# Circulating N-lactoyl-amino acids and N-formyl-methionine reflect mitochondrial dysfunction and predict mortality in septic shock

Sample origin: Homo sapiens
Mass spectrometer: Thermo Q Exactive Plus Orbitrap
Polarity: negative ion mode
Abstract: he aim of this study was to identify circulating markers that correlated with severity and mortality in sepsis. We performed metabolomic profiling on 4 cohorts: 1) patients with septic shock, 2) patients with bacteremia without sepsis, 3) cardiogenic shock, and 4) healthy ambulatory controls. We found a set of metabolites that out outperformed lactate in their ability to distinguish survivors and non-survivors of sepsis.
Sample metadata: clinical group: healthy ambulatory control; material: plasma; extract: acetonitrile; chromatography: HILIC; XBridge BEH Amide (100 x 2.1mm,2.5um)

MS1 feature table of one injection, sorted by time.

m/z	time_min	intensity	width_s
219.051	5.55	1.4e5	9
269.107	5.55	1.4e5	10
421.907	5.55	1.3e5	8
241.984	5.55	1.2e5	5
358.053	5.55	1.2e5	5
650.854	5.55	1.1e5	13
222.048	5.55	1.0e5	8
210.029	5.55	1.0e5	6
364.956	5.55	9.8e4	6
531.884	5.55	9.6e4	9
288.984	5.55	8.7e4	5
369.091	5.55	8.7e4	5
717.838	5.55	8.6e4	5
394.896	5.55	7.5e4	8
199.038	5.55	7.5e4	12
423.994	5.57	6.5e5	6
326.016	5.57	5.6e5	6
156.969	5.57	3.8e5	10
157.014	5.57	3.7e5	9
97.977	5.57	3.6e5	13
219.038	5.57	3.4e5	8
91.079	5.57	2.9e5	7
521.971	5.57	2.8e5	6
168.078	5.57	2.7e5	12
265.995	5.57	2.6e5	6
263.095	5.57	2.4e5	5
363.973	5.57	2.2e5	5
510.885	5.57	1.4e5	10
606.864	5.57	1.4e5	12
159.998	5.57	1.3e5	12
329.035	5.57	1.3e5	5
266.055	5.57	1.2e5	6
211.024	5.57	1.2e5	5
99.020	5.57	1.2e5	19
171.006	5.57	1.1e5	13
188.943	5.57	7.2e4	7
491.860	5.57	6.6e4	15
312.933	5.59	8.0e5	14
296.901	5.59	4.3e5	16
168.018	5.59	3.1e5	7
157.004	5.59	2.9e5	12
311.938	5.59	2.6e5	14
256.947	5.59	2.4e5	16
157.010	5.59	2.2e5	6
214.956	5.59	1.6e5	15
201.017	5.59	1.0e5	14
156.927	5.61	7.6e5	7
310.126	5.61	3.0e5	6
99.009	5.61	2.9e5	9
156.963	5.61	2.1e5	13
156.967	5.61	2.1e5	16
139.994	5.61	1.4e5	18
214.024	5.61	1.3e5	7
240.081	5.61	8.1e4	7
270.130	5.61	6.8e4	6
100.004	5.61	6.1e4	8
87.028	5.61	4.9e4	7
179.038	5.63	4.0e5	6
277.134	5.63	3.5e5	10
274.124	5.63	2.8e5	10
201.125	5.63	2.3e5	6
384.038	5.63	2.3e5	6
350.870	5.63	2.1e5	9
292.081	5.63	1.8e5	6
196.926	5.63	1.5e5	9
116.047	5.63	1.4e5	5
244.114	5.63	1.3e5	5
287.077	5.63	1.2e5	5
448.847	5.63	1.1e5	19
106.059	5.63	8.4e4	9
97.965	5.63	7.4e4	18
166.018	5.63	7.1e4	5
144.067	5.63	7.0e4	9
131.044	5.63	5.7e4	8
124.007	5.63	4.8e4	6
293.176	5.63	4.8e4	6
318.096	5.65	4.4e5	6
327.153	5.65	4.2e5	6
252.893	5.65	3.7e5	11
155.046	5.65	3.3e5	7
150.023	5.65	1.7e5	8
95.025	5.65	1.7e5	42
411.982	5.65	1.6e5	5
314.005	5.65	1.4e5	6
296.979	5.65	1.2e5	5
155.012	5.65	1.0e5	5
254.891	5.65	9.9e4	6
416.074	5.65	9.6e4	4
394.860	5.65	9.0e4	8
102.047	5.65	4.7e4	6
450.845	5.65	4.3e4	5
156.007	5.67	7.4e5	6
269.088	5.67	6.6e5	8
199.002	5.67	6.1e5	6
218.007	5.67	5.6e5	5
174.017	5.67	5.1e5	6
116.960	5.67	3.5e5	8
212.160	5.67	2.5e5	6
203.104	5.67	2.5e5	6
197.034	5.67	2.2e5	5
160.949	5.67	1.9e5	6
351.961	5.67	1.4e5	5
334.839	5.67	1.4e5	6
219.003	5.67	1.2e5	5
296.883	5.67	1.0e5	7
84.009	5.67	9.6e4	8
449.938	5.67	7.2e4	5
134.047	5.67	5.6e4	9
117.019	5.69	4.6e5	5
367.105	5.69	4.0e5	5
236.861	5.69	3.6e5	5
105.019	5.69	3.1e5	9
182.970	5.69	3.0e5	5
253.984	5.69	2.8e5	5
373.126	5.69	1.5e5	5
95.986	5.69	1.3e5	8
366.109	5.69	1.0e5	5
238.860	5.69	8.1e4	5
92.026	5.69	7.8e4	8
151.026	5.69	6.9e4	5
221.067	5.71	3.8e5	79
103.004	5.71	2.2e5	4
91.030	5.71	1.9e5	14
112.986	5.71	1.7e5	17
99.046	5.71	1.3e5	7
124.040	5.71	7.4e4	11
112.041	5.71	7.0e4	11
94.981	5.73	7.8e5	6
119.017	5.73	7.7e5	5
196.983	5.73	6.4e5	6
336.971	5.73	4.3e5	4
118.041	5.73	3.8e5	12
132.067	5.73	2.5e5	5
166.995	5.73	1.9e5	8
278.986	5.75	8.3e5	6
364.061	5.75	7.6e5	5
442.993	5.75	6.6e5	5
582.980	5.75	3.2e5	6
116.024	5.75	2.2e5	5
255.057	5.75	1.5e5	8
731.013	5.77	8.3e5	6
238.031	5.77	7.8e5	6
484.040	5.77	7.8e5	5
446.064	5.77	5.7e5	5
672.971	5.77	5.5e5	5
590.968	5.77	5.2e5	6
566.044	5.77	4.5e5	5
524.996	5.77	3.8e5	7
508.965	5.77	3.8e5	6
754.974	5.77	3.1e5	7
813.016	5.77	2.7e5	11
918.980	5.77	2.2e5	7
362.033	5.77	2.0e5	5
99.009	5.77	1.8e5	9
280.031	5.77	1.3e5	5
115.004	5.77	1.1e5	6
141.006	5.79	8.5e5	8
650.053	5.79	5.8e5	5
732.056	5.79	2.6e5	6
387.283	5.79	2.0e5	6
73.002	5.79	1.2e5	7
141.035	5.81	8.5e5	10
127.997	5.81	8.4e5	35
387.048	5.81	7.5e5	10
82.003	5.81	7.4e5	7
305.038	5.81	6.5e5	6
171.028	5.81	5.9e5	29
304.849	5.81	5.8e5	18
222.911	5.81	5.0e5	7
768.021	5.81	4.0e5	13
686.018	5.81	3.4e5	13
386.774	5.81	3.2e5	15
79.451	5.81	2.7e5	5
174.038	5.81	2.5e5	13
263.020	5.81	1.8e5	11
140.009	5.81	1.5e5	9
337.060	5.81	1.5e5	7
334.050	5.81	1.5e5	5
321.080	5.81	1.4e5	14
70.451	5.81	1.1e5	14
88.563	5.81	1.0e5	6
727.020	5.82	3.3e5	9
362.982	5.82	2.4e5	17
891.024	5.82	2.2e5	10
932.026	5.82	2.1e5	17
444.985	5.82	1.6e5	6
468.695	5.82	1.5e5	5
727.521	5.82	1.4e5	14
109.986	5.82	1.3e5	10
452.014	5.84	7.6e5	22
70.340	5.84	6.2e5	20
657.499	5.84	4.4e5	8
809.023	5.84	3.8e5	8
739.502	5.84	3.7e5	9
944.007	5.84	3.6e5	11
113.993	5.84	3.1e5	22
118.970	5.84	2.8e5	16
386.993	5.84	2.6e5	10
741.005	5.84	2.3e5	6
768.523	5.84	1.7e5	8
117.259	5.84	1.4e5	16
985.009	5.86	8.0e5	15
780.001	5.86	6.9e5	7
341.109	5.86	5.6e5	6
862.004	5.86	4.3e5	9
76.258	5.86	3.4e5	32
401.130	5.86	3.3e5	5
780.503	5.86	3.1e5	7
850.024	5.86	3.0e5	9
387.060	5.86	3.0e5	16
472.038	5.86	2.7e5	18
897.509	5.86	2.1e5	32
673.029	5.86	2.1e5	31
73.002	5.86	1.7e5	15
263.005	5.86	1.6e5	8
127.004	5.86	1.6e5	18
823.010	5.86	1.5e5	8
636.044	5.86	1.5e5	14
116.973	5.88	7.7e5	35
141.041	5.88	6.9e5	18
619.020	5.88	2.9e5	31
821.505	5.88	2.1e5	8
70.339	5.88	1.6e5	18
955.988	5.88	1.2e5	17
801.088	5.90	5.8e5	7
210.050	5.90	5.4e5	6
661.042	5.90	3.7e5	6
883.090	5.90	3.1e5	6
838.042	5.90	3.1e5	14
387.280	5.90	2.8e5	5
579.039	5.90	2.1e5	5
879.548	5.90	1.9e5	6
825.047	5.90	1.9e5	5
838.545	5.90	1.5e5	10
469.362	5.90	1.3e5	15
331.051	5.92	8.1e5	6
128.035	5.92	6.9e5	7
537.017	5.92	5.7e5	20
495.057	5.92	5.7e5	6
313.114	5.92	5.1e5	5
305.202	5.92	4.9e5	11
223.132	5.92	4.0e5	7
577.060	5.92	3.9e5	7
222.913	5.92	3.4e5	11
743.045	5.92	3.0e5	6
386.780	5.92	2.7e5	11
469.002	5.92	2.6e5	18
74.025	5.92	2.4e5	8
554.040	5.92	2.0e5	20
125.036	5.92	1.2e5	6
195.051	5.92	1.2e5	13
123.956	5.92	1.1e5	16
961.048	5.94	8.2e5	16
258.047	5.94	4.7e5	14
422.054	5.94	3.4e5	10
176.044	5.94	3.3e5	13
106.986	5.94	2.8e5	36
576.999	5.94	2.3e5	15
799.047	5.94	1.8e5	18
305.085	5.94	1.5e5	9
109.041	5.94	1.4e5	22
126.006	5.94	1.4e5	33
215.010	5.94	1.2e5	17
141.075	5.96	6.2e5	7
400.072	5.96	5.0e5	8
340.051	5.96	4.4e5	10
699.000	5.96	2.6e5	15
482.075	5.96	2.2e5	8
126.017	5.96	2.0e5	12
272.013	5.96	1.8e5	32
792.985	5.96	1.3e5	7
88.563	5.96	9.0e4	7
432.048	5.98	8.0e5	8
141.006	5.98	7.4e5	11
318.069	5.98	7.2e5	11
517.061	5.98	5.9e5	7
514.051	5.98	5.6e5	9
596.054	5.98	4.3e5	6
128.005	5.98	3.0e5	24
79.451	5.98	2.7e5	6
681.067	5.98	2.6e5	7
375.037	5.98	2.2e5	5
223.003	5.98	1.7e5	12
129.020	5.98	1.5e5	14
141.029	6.00	6.4e5	14
295.052	6.00	3.4e5	8
144.025	6.00	3.1e5	35
211.031	6.00	2.7e5	8
541.062	6.00	1.7e5	5
82.114	6.00	1.2e5	22
130.088	6.00	1.2e5	17
183.064	6.00	1.2e5	16
335.034	6.00	1.2e5	7
599.064	6.02	3.4e5	8
377.056	6.02	3.1e5	7
459.059	6.02	2.7e5	9
628.478	6.02	2.5e5	13
113.036	6.02	2.1e5	8
114.020	6.02	2.0e5	8
208.021	6.02	1.9e5	12
141.045	6.02	1.6e5	14
263.005	6.02	1.5e5	7
162.049	6.02	1.2e5	8
116.035	6.02	1.2e5	10
141.042	6.04	5.5e5	7
390.034	6.04	2.7e5	31
96.009	6.04	2.1e5	23
79.451	6.04	1.8e5	5
319.053	6.05	6.3e5	6
275.039	6.05	5.3e5	7
401.056	6.05	4.3e5	5
483.059	6.05	2.9e5	6
269.099	6.05	2.0e5	6
74.025	6.05	1.8e5	7
329.988	6.05	1.7e5	16
320.087	6.05	1.6e5	7
238.084	6.05	1.2e5	5
266.089	6.07	1.7e5	6
414.038	6.09	6.9e5	7
389.118	6.09	5.4e5	5
141.031	6.09	4.4e5	32
578.043	6.09	3.2e5	6
471.121	6.09	2.3e5	5
143.991	6.09	1.4e5	6
115.040	6.09	1.2e5	7
117.019	6.09	9.4e4	9
338.095	6.11	8.7e5	5
128.035	6.11	6.7e5	3
373.126	6.11	4.9e5	5
420.098	6.11	4.9e5	6
496.041	6.11	4.7e5	6
454.133	6.11	4.3e5	6
102.056	6.11	3.7e5	6
290.024	6.11	3.4e5	6
502.101	6.11	3.3e5	6
313.135	6.11	2.4e5	5
332.084	6.11	1.7e5	6
774.941	6.11	1.6e5	7
584.104	6.11	1.5e5	6
354.017	6.15	2.1e5	15
166.994	6.15	1.9e5	12
331.000	6.15	1.8e5	28
109.986	6.15	9.9e4	6
82.003	6.17	7.9e5	9
140.993	6.17	7.8e5	12
304.845	6.17	4.5e5	16
729.976	6.17	4.0e5	9
140.009	6.17	1.9e5	10
587.477	6.17	1.9e5	9
938.948	6.17	1.7e5	9
223.059	6.17	1.4e5	9
691.194	6.17	1.4e5	8
648.474	6.17	1.2e5	14
226.028	6.17	1.0e5	10
141.037	6.19	8.7e5	13
740.004	6.19	8.0e5	8
387.001	6.19	8.0e5	32
411.991	6.19	5.6e5	26
635.992	6.19	4.5e5	9
721.959	6.19	4.4e5	15
860.996	6.19	4.0e5	11
533.992	6.19	3.7e5	13
592.029	6.19	3.1e5	8
79.452	6.19	2.9e5	8
955.987	6.19	2.9e5	6
387.060	6.19	2.6e5	8
73.002	6.19	2.3e5	8
833.485	6.19	2.1e5	9
868.925	6.19	2.1e5	13
565.969	6.19	2.0e5	14
222.983	6.19	1.5e5	7
979.948	6.19	1.5e5	10
328.000	6.19	1.4e5	23
681.961	6.19	1.4e5	17
927.469	6.19	1.4e5	5
82.114	6.19	1.3e5	7
961.048	6.21	8.5e5	7
142.996	6.21	7.9e5	38
70.340	6.21	6.7e5	9
780.000	6.21	5.9e5	9
280.979	6.21	5.4e5	7
223.029	6.21	4.7e5	35
305.197	6.21	4.3e5	20
751.482	6.21	4.2e5	7
362.982	6.21	4.1e5	7
792.483	6.21	3.7e5	8
862.003	6.21	3.7e5	7
628.477	6.21	3.3e5	10
575.495	6.21	3.0e5	8
545.973	6.21	2.9e5	13
616.021	6.21	2.8e5	9
966.960	6.21	2.6e5	16
884.957	6.21	2.1e5	23
862.506	6.21	1.6e5	8
504.971	6.21	1.4e5	11
88.563	6.21	1.2e5	6
117.259	6.21	1.1e5	8
305.201	6.23	5.3e5	8
223.130	6.23	4.5e5	10
698.500	6.23	4.4e5	9
